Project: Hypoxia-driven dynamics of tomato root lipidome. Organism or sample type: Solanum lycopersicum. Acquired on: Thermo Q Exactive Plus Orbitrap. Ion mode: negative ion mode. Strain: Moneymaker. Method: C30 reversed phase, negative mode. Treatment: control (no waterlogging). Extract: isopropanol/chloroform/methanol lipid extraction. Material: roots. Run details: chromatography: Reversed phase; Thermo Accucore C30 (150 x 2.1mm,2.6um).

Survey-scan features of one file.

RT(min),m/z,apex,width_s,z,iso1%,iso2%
15.75,499.373,1.2e5,13,1,42,-
15.77,825.574,3.4e5,13,1,41,-
15.80,117.918,6.3e5,26,-,-,-
15.80,115.915,1.3e5,11,-,-,-
15.80,115.925,6.2e4,29,-,-,-
15.83,112.988,1.9e5,76,-,-,-
15.83,116.923,1.0e5,34,-,-,-
15.88,112.980,2.0e5,6,-,-,-
15.88,112.945,1.9e5,41,-,-,-
15.88,115.878,1.4e5,16,-,-,-
15.88,127.039,9.9e4,59,-,-,-
15.91,206.883,7.2e4,58,-,-,-
15.96,113.023,3.0e5,38,-,-,-
15.96,989.642,1.7e5,10,1,53,16
15.96,338.858,1.1e5,30,-,-,-
15.96,206.972,7.9e4,147,-,-,-
15.96,158.892,6.7e4,48,-,-,-
15.99,115.880,1.5e5,6,-,-,-
15.99,214.909,9.7e4,37,-,-,-
15.99,116.931,9.1e4,56,-,-,-
15.99,812.545,7.8e4,10,-,-,-
15.99,159.982,7.6e4,29,-,-,-
15.99,190.920,7.1e4,26,-,-,-
15.99,287.904,5.8e4,29,-,-,-
15.99,293.870,5.5e4,26,-,-,-
16.01,749.534,1.7e5,14,1,67,-
16.01,115.915,1.6e5,25,-,-,-
16.01,115.915,1.5e5,29,-,-,-
16.01,158.909,1.2e5,53,-,-,-
16.01,116.886,9.3e4,43,-,-,-
16.01,144.916,7.6e4,30,-,-,-
16.04,256.906,2.9e5,27,-,-,-
16.04,198.864,1.8e5,17,-,-,-
16.04,333.856,1.6e5,29,-,-,-
16.04,116.924,1.5e5,13,-,-,-
16.04,159.038,1.0e5,35,-,-,-
16.04,228.994,9.3e4,143,-,-,-
16.04,202.857,7.4e4,27,-,-,-
16.04,826.597,6.6e4,13,-,-,-
16.07,259.901,5.7e5,29,-,-,-
16.07,201.858,3.5e5,29,-,-,-
16.07,136.890,2.8e5,19,-,-,-
16.07,145.926,2.0e5,34,-,-,-
16.07,335.856,1.3e5,32,-,-,-
16.07,242.906,1.0e5,25,-,-,-
16.07,144.928,9.1e4,54,-,-,-
16.07,228.853,7.8e4,26,-,-,-
16.07,111.007,6.5e4,34,-,-,-
16.07,119.933,5.7e4,26,-,-,-
16.09,199.850,5.6e5,29,1,25,7
16.09,303.899,4.5e5,29,1,23,6
16.09,336.856,2.5e5,30,-,-,-
16.09,134.921,2.4e5,94,-,-,-
16.09,417.876,2.1e5,27,1,36,-
16.09,334.855,1.8e5,30,-,-,-
16.09,330.857,1.7e5,29,-,-,-
16.09,112.988,1.7e5,29,-,-,-
16.09,260.899,1.6e5,27,-,-,-
16.09,119.923,1.4e5,30,-,-,-
16.09,274.896,1.2e5,29,-,-,-
16.09,115.925,7.1e4,14,-,-,-
16.09,878.629,6.9e4,11,1,75,-
16.09,132.927,6.5e4,13,-,-,-
16.09,301.904,5.6e4,17,-,-,-
16.09,246.824,5.5e4,19,-,-,-
16.12,130.928,4.3e5,22,-,-,-
16.12,135.894,1.1e5,25,-,-,-
16.12,116.923,1.1e5,45,-,-,-
16.12,116.932,1.0e5,18,-,-,-
16.12,144.979,9.2e4,32,-,-,-
16.12,244.849,8.7e4,17,-,-,-
16.12,332.855,8.6e4,29,-,-,-
16.12,335.912,7.8e4,18,-,-,-
16.12,197.856,7.3e4,29,-,-,-
16.12,180.883,5.5e4,41,-,-,-
16.14,314.861,6.3e4,27,-,-,-
16.17,117.924,2.3e5,118,-,-,-
16.17,792.576,1.5e5,13,1,55,-
16.17,113.024,1.3e5,14,-,-,-
16.17,116.887,7.8e4,14,-,-,-
16.17,144.916,7.7e4,10,-,-,-
16.20,158.968,1.5e5,70,-,-,-
16.22,754.539,7.8e4,13,1,66,-
16.25,146.922,3.4e5,90,-,-,-
16.25,180.973,1.1e5,85,-,-,-
16.25,951.626,6.2e4,11,1,39,-
16.28,814.561,1.9e5,13,1,50,14
16.28,551.199,1.1e5,26,1,29,-
16.31,856.608,2.6e5,14,1,54,19
16.31,871.622,5.7e4,11,-,-,-
16.33,113.988,6.3e5,82,-,-,-
16.36,521.436,2.4e5,11,1,34,-
16.36,989.642,2.1e5,13,1,62,18
16.36,597.189,2.1e5,58,1,44,-
16.36,581.527,1.3e5,10,-,-,-
16.36,584.526,6.9e4,11,-,-,-
16.36,695.504,6.8e4,11,1,40,-
16.38,813.574,2.6e5,13,-,-,-
16.38,112.980,1.9e5,48,-,-,-
16.41,112.997,6.5e4,14,-,-,-
16.44,779.604,9.4e4,6,-,-,-
16.46,719.514,3.2e5,11,1,39,-
16.46,407.169,9.6e4,65,-,-,-
16.49,100.925,5.1e5,6,-,-,-
16.49,742.540,2.5e5,13,1,44,14
16.52,599.425,1.4e5,11,1,44,-
16.52,977.643,7.3e4,11,-,-,-
16.54,116.924,1.1e5,14,-,-,-
16.54,144.916,6.0e4,25,-,-,-
16.54,705.513,5.8e4,8,-,-,-
16.57,341.857,2.3e5,80,-,-,-
16.57,112.988,1.8e5,72,-,-,-
16.57,115.960,1.6e5,29,1,14,-
16.57,159.039,1.4e5,32,1,15,-
16.57,202.857,1.0e5,19,-,-,-
16.57,839.589,6.0e4,11,-,-,-
16.60,113.023,2.6e5,18,-,-,-
16.60,274.896,1.8e5,21,-,-,-
16.60,158.981,1.7e5,228,-,-,-
16.60,116.931,7.9e4,37,-,-,-
16.60,275.896,5.5e4,14,-,-,-
16.62,112.946,2.0e5,8,-,-,-
16.68,844.608,1.5e5,16,1,74,-
16.70,112.981,1.6e5,6,-,-,-
16.70,115.915,1.6e5,32,-,-,-
16.70,116.969,8.5e4,18,-,-,-
16.70,248.960,7.4e4,77,-,-,-
16.70,814.606,6.3e4,14,1,60,-
16.73,749.534,1.8e5,11,1,49,-
16.73,116.931,1.0e5,105,-,-,-
16.73,112.998,8.2e4,13,-,-,-
16.73,840.613,7.5e4,11,-,-,-
16.76,116.924,1.4e5,19,-,-,-
16.78,158.908,1.2e5,21,-,-,-
16.84,598.191,8.3e4,18,-,-,-
16.84,112.998,6.9e4,6,-,-,-
16.86,956.675,5.9e5,11,1,63,24
16.86,738.508,1.5e5,11,1,45,-
16.86,127.039,6.4e4,11,-,-,-
16.89,644.181,1.6e5,18,1,43,-
16.89,159.041,1.1e5,11,-,-,-
16.89,158.892,6.8e4,43,-,-,-
16.92,114.989,1.4e5,152,-,-,-
16.92,521.341,1.0e5,16,1,39,37
16.92,712.492,6.5e4,11,1,56,-
16.94,768.555,3.3e5,13,1,47,12
16.94,930.659,2.3e5,11,1,62,26
16.94,159.893,1.3e5,225,-,-,-
16.94,629.126,9.0e4,40,1,56,-
16.97,314.862,5.7e4,14,-,-,-
17.00,144.928,8.1e4,10,-,-,-
17.02,115.941,1.0e5,116,-,-,-
17.05,730.540,4.4e5,11,1,46,13
17.05,112.980,2.0e5,21,-,-,-
17.05,115.915,1.7e5,27,-,-,-
17.05,160.892,1.2e5,110,-,-,-
17.05,293.870,7.9e4,53,-,-,-
17.05,146.930,7.7e4,142,-,-,-
17.05,112.998,6.8e4,22,-,-,-
17.05,193.931,5.4e4,27,-,-,-
17.08,113.988,5.9e5,13,-,-,-
17.08,115.960,1.6e5,32,1,14,-
17.08,513.388,9.7e4,14,1,38,-
17.10,100.925,6.0e5,45,-,-,-
17.10,873.634,3.6e5,21,1,78,23
17.10,919.640,2.1e5,10,1,56,24
17.10,844.608,1.9e5,11,1,49,-
17.10,158.911,1.1e5,18,-,-,-
17.10,987.627,1.0e5,11,1,69,-
17.10,116.887,9.8e4,14,-,-,-
17.10,197.856,8.2e4,75,-,-,-
17.10,144.867,7.6e4,10,-,-,-
17.10,703.452,5.7e4,18,-,-,-
17.15,641.494,5.6e4,8,-,-,-
17.18,130.928,4.2e5,56,-,-,-
17.18,115.916,1.3e5,11,-,-,-
17.21,145.930,5.8e5,310,-,-,-
17.21,112.981,1.8e5,46,-,-,-
17.23,189.920,5.3e5,521,-,-,-
17.23,832.608,3.0e5,13,1,65,17
17.23,856.607,1.3e5,11,1,51,-
17.29,134.921,2.5e5,70,-,-,-
17.29,112.945,2.0e5,38,-,-,-
17.29,115.879,1.7e5,49,-,-,-
17.29,801.574,1.4e5,13,1,48,-
17.31,303.899,4.4e5,81,-,-,-
17.31,200.851,1.7e5,84,-,-,-
17.31,257.908,1.6e5,77,-,-,-
17.31,159.982,8.5e4,22,-,-,-
17.31,794.570,7.0e4,11,-,-,-
17.31,112.997,6.5e4,13,-,-,-
17.34,100.925,6.2e5,27,-,-,-
17.34,335.912,7.8e4,54,-,-,-
17.34,490.786,6.6e4,38,-,-,-
17.34,301.904,5.6e4,81,-,-,-
17.34,401.881,5.5e4,59,-,-,-
17.37,814.561,9.9e4,18,1,72,-
17.39,113.024,1.4e5,6,-,-,-
17.39,159.041,1.1e5,13,-,-,-
17.39,116.969,9.1e4,8,-,-,-
17.42,112.946,1.8e5,10,-,-,-
17.42,127.039,8.8e4,48,-,-,-
17.42,119.933,7.2e4,163,-,-,-
17.47,115.959,1.8e5,46,-,-,-
17.47,158.968,1.7e5,88,-,-,-
17.47,115.915,1.7e5,53,-,-,-
17.47,827.590,1.4e5,11,1,44,-
17.47,116.968,1.1e5,57,-,-,-
17.47,228.854,1.1e5,62,-,-,-
17.47,144.916,8.7e4,56,-,-,-
17.47,790.493,7.4e4,9,-,-,-
17.47,159.982,5.8e4,13,-,-,-
17.50,743.483,2.7e5,14,1,53,-
17.50,147.920,2.6e5,212,-,-,-
17.50,101.923,1.9e5,137,-,-,-
17.50,101.940,1.4e5,223,-,-,-
17.50,789.489,8.2e4,13,-,-,-
17.50,844.608,5.4e4,11,-,-,-
17.53,854.628,1.5e5,11,1,46,-
17.53,116.924,1.4e5,37,-,-,-
17.58,304.899,1.3e5,59,-,-,-
17.58,160.934,1.2e5,92,-,-,-
17.58,148.938,1.2e5,37,-,-,-
17.61,199.850,5.6e5,81,-,-,-
17.61,118.935,2.5e5,410,-,-,-
17.61,119.923,1.5e5,278,-,-,-
17.61,244.849,1.1e5,61,-,-,-
17.61,102.936,6.9e4,22,-,-,-
17.63,102.931,2.4e5,159,-,-,-
17.63,798.566,1.2e5,11,1,41,-
17.63,418.876,1.0e5,65,-,-,-
17.63,144.979,8.7e4,49,-,-,-
17.63,158.892,8.1e4,62,-,-,-
17.63,144.867,6.6e4,18,-,-,-
17.66,115.924,1.8e5,140,-,-,-
17.66,158.980,1.2e5,100,-,-,-
17.66,116.931,1.1e5,67,-,-,-
17.66,144.928,1.0e5,59,-,-,-
17.69,417.876,1.9e5,73,-,-,-
17.69,112.988,1.9e5,80,-,-,-
17.69,115.923,1.7e5,48,-,-,-
17.69,114.989,1.4e5,32,-,-,-
17.69,132.927,6.3e4,38,-,-,-
17.69,159.982,6.3e4,8,-,-,-
17.69,320.861,5.4e4,56,-,-,-
17.71,130.928,4.3e5,61,-,-,-
17.71,756.555,2.1e5,11,1,33,-
17.71,471.384,1.4e5,10,1,34,-
17.71,944.675,8.2e4,10,1,39,-
17.71,806.591,6.5e4,13,-,-,-
17.77,115.915,1.6e5,33,-,-,-
17.79,768.555,4.6e5,11,1,45,17
17.79,115.878,1.7e5,46,-,-,-
17.79,116.924,1.3e5,8,-,-,-
17.79,116.886,1.1e5,116,-,-,-
17.79,144.865,9.6e4,105,-,-,-
17.79,812.581,6.9e4,6,-,-,-
17.79,132.872,5.7e4,100,-,-,-
17.82,117.924,2.3e5,45,-,-,-
17.82,115.915,1.8e5,24,-,-,-
17.82,371.886,5.8e4,67,-,-,-
17.85,100.925,5.6e5,10,-,-,-
17.85,116.969,9.1e4,8,-,-,-
17.85,112.998,6.8e4,37,-,-,-
17.85,744.556,6.0e4,10,-,-,-
17.87,146.927,2.0e5,351,-,-,-
17.87,115.879,1.5e5,21,-,-,-
17.87,158.910,1.3e5,21,-,-,-
17.87,116.887,9.6e4,21,-,-,-
17.90,827.589,9.1e4,11,1,74,-
17.93,160.892,1.3e5,40,-,-,-
17.93,144.916,9.2e4,22,-,-,-
17.95,112.980,1.8e5,29,-,-,-
18.00,832.608,5.2e5,13,1,54,14
18.00,159.982,7.9e4,43,-,-,-
18.00,886.663,7.8e4,11,1,46,-
18.03,113.024,1.6e5,10,-,-,-
18.03,115.961,1.5e5,10,-,-,-
18.03,144.867,7.0e4,10,-,-,-
18.06,116.924,1.1e5,8,-,-,-
18.06,654.568,9.0e4,6,-,-,-
18.06,991.658,7.3e4,8,-,-,-
18.06,756.554,6.6e4,11,1,60,-
18.08,112.946,1.8e5,14,-,-,-
18.08,116.969,9.1e4,13,-,-,-
18.08,815.590,6.3e4,10,-,-,-
18.11,453.432,5.5e4,18,-,-,-
18.14,112.998,7.8e4,19,-,-,-
18.14,157.983,6.3e4,27,-,-,-
18.16,256.906,3.5e5,84,-,-,-
18.16,198.864,1.9e5,225,-,-,-
18.16,260.899,1.9e5,83,-,-,-
18.16,135.894,1.8e5,33,-,-,-
18.16,158.968,1.6e5,51,-,-,-
18.16,862.654,1.0e5,16,-,-,-
18.16,202.857,1.0e5,51,-,-,-
18.16,137.891,6.7e4,11,-,-,-
18.16,210.848,6.5e4,24,-,-,-
18.16,341.240,5.5e4,21,-,-,-
18.19,201.858,4.7e5,81,-,-,-
18.19,136.890,4.0e5,172,-,-,-
18.19,242.906,1.3e5,19,-,-,-
18.19,127.039,7.4e4,16,-,-,-
18.19,170.832,6.6e4,14,-,-,-
18.19,208.848,5.5e4,10,-,-,-
18.22,112.980,1.7e5,27,-,-,-
18.22,937.534,1.2e5,10,1,53,35
18.22,132.899,7.8e4,14,-,-,-
18.22,681.512,6.2e4,11,1,52,-
18.24,112.945,2.0e5,19,-,-,-
18.24,158.968,1.7e5,65,-,-,-
18.24,158.909,1.4e5,27,-,-,-
18.27,860.647,5.2e5,19,1,52,-
18.27,809.530,7.1e4,10,-,-,-
18.27,974.625,6.4e4,16,1,75,-
18.30,783.515,1.1e5,10,1,50,-
18.32,840.575,5.9e4,18,-,-,-
18.32,841.580,5.5e4,11,-,-,-
18.35,714.507,2.9e5,11,1,50,16
18.35,112.946,1.7e5,8,-,-,-
18.38,116.923,1.1e5,94,-,-,-
18.38,127.039,9.1e4,43,-,-,-
18.38,629.127,9.0e4,26,1,47,-
18.38,144.916,7.8e4,6,-,-,-
18.38,155.034,6.2e4,27,-,-,-
18.40,112.997,7.2e4,19,-,-,-
18.43,112.988,1.6e5,46,-,-,-
18.43,418.876,7.6e4,22,-,-,-
18.43,709.563,6.8e4,10,-,-,-
18.46,527.404,9.8e4,14,-,-,-
18.48,113.023,2.7e5,24,-,-,-
18.48,144.928,9.2e4,18,-,-,-
18.48,144.979,8.3e4,24,-,-,-
18.48,100.945,7.2e4,24,-,-,-
18.51,115.915,1.6e5,18,-,-,-
18.51,116.931,1.1e5,34,-,-,-
18.51,144.927,7.1e4,10,-,-,-
18.54,210.916,2.4e5,195,-,-,-
18.54,842.592,1.8e5,10,1,57,19
18.54,132.927,5.8e4,195,-,-,-
18.56,657.532,6.2e5,10,1,39,10
18.56,747.546,2.1e5,13,1,70,-
18.56,725.519,2.0e5,10,1,39,-
18.56,112.946,1.7e5,8,-,-,-
18.56,115.880,1.6e5,10,-,-,-
18.56,771.508,7.6e4,10,1,58,-
18.56,230.986,5.4e4,21,-,-,-
18.59,744.555,1.4e5,11,1,39,-
18.59,160.892,1.1e5,10,-,-,-
18.59,193.931,5.7e4,38,-,-,-
18.62,112.980,2.2e5,19,-,-,-
18.62,158.892,7.3e4,30,-,-,-
18.62,277.875,5.9e4,32,-,-,-
18.67,858.623,5.0e5,13,1,56,16
18.67,112.988,1.9e5,53,-,-,-
18.67,340.860,1.1e5,81,-,-,-
18.72,342.855,2.7e5,203,-,-,-
18.72,332.827,1.2e5,21,-,-,-
18.72,228.853,1.0e5,54,-,-,-
18.75,150.933,6.0e4,13,-,-,-
18.77,158.908,1.2e5,22,-,-,-
18.77,846.623,7.4e4,14,-,-,-
18.80,844.652,1.2e5,11,1,48,-
18.80,927.719,5.4e4,8,-,-,-
18.83,117.924,2.3e5,64,-,-,-
18.83,115.878,1.6e5,32,-,-,-
18.83,609.558,1.6e5,11,1,43,-
18.83,160.892,1.2e5,19,-,-,-
18.83,116.886,1.0e5,37,-,-,-
18.83,677.545,6.2e4,6,-,-,-
18.86,723.535,8.1e4,10,-,-,-
18.88,112.980,1.4e5,14,-,-,-
18.88,335.912,6.7e4,26,-,-,-
18.91,100.925,5.5e5,19,-,-,-
18.91,115.915,1.6e5,26,-,-,-
18.91,101.940,1.4e5,182,-,-,-
18.91,100.944,7.4e4,6,-,-,-
18.93,130.928,4.0e5,16,-,-,-
18.93,134.921,2.5e5,89,-,-,-
18.93,874.663,1.6e5,16,1,52,15
18.93,100.929,6.0e4,59,-,-,-
18.93,293.870,5.4e4,48,-,-,-
18.96,159.893,1.3e5,62,-,-,-
18.96,115.941,1.2e5,153,-,-,-
18.99,117.924,2.2e5,27,-,-,-
18.99,101.923,1.7e5,22,-,-,-
18.99,116.931,9.3e4,32,-,-,-
19.01,112.981,2.1e5,11,-,-,-
19.01,159.039,1.3e5,22,-,-,-
19.01,782.570,1.1e5,10,1,64,-
19.01,100.945,6.9e4,27,-,-,-
19.04,158.968,1.6e5,41,-,-,-
19.04,627.457,1.3e5,11,1,47,-
19.07,112.980,2.1e5,30,-,-,-
19.07,115.915,1.6e5,41,-,-,-
19.07,144.927,6.1e4,10,-,-,-
19.09,946.691,2.0e5,11,1,66,-
19.09,193.931,6.3e4,6,-,-,-
19.09,191.107,5.7e4,37,-,-,-
19.12,842.637,3.2e5,11,1,67,17
